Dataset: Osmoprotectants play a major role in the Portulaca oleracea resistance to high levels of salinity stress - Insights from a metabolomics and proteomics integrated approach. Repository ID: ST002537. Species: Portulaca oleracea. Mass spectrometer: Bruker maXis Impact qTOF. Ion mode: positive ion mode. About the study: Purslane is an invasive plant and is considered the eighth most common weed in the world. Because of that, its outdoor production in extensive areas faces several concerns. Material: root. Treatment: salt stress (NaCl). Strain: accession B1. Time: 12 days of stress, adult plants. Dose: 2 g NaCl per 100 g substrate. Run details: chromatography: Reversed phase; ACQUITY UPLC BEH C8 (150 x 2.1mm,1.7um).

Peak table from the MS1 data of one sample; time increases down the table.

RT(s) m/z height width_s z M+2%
265 797.914 7.3e2 15 - -
265 509.848 9.4e2 5 - -
266 286.108 1.4e3 34 - -
266 1013.227 9.1e2 11 - -
266 778.568 9.0e2 8 - -
266 681.162 8.7e2 3 - -
266 413.339 7.8e2 6 - -
267 424.364 7.8e2 7 - -
267 808.583 1.5e3 15 - -
267 925.663 1.3e3 17 - -
267 816.927 1.0e3 27 3 -
267 461.364 8.8e2 17 - -
268 492.885 9.5e2 8 - -
268 420.320 8.7e2 3 - -
269 809.582 1.5e3 17 - -
269 506.852 8.7e2 13 - -
269 739.873 7.7e2 4 - -
269 549.405 7.7e2 4 - -
270 789.610 1.1e3 13 - -
270 468.389 8.9e2 8 - -
270 509.397 1.6e3 10 - -
270 391.353 1.0e3 4 - -
270 667.461 7.8e2 3 - -
271 748.585 1.0e3 12 - -
271 433.332 9.6e2 14 - -
271 1140.914 9.6e2 6 - -
271 853.656 9.5e2 10 - -
271 701.181 8.5e2 10 - -
271 700.508 8.2e2 10 - -
271 894.315 7.6e2 9 - -
271 300.201 7.5e2 5 - -
271 522.597 7.3e2 8 - -
271 526.432 1.2e3 5 - -
271 473.512 9.0e2 9 - -
271 1023.858 8.9e2 9 1 -
271 495.440 8.6e2 5 - -
271 693.493 8.1e2 11 - -
272 926.165 1.1e3 33 - -
272 1117.930 9.3e2 7 - -
272 623.032 8.0e2 7 - -
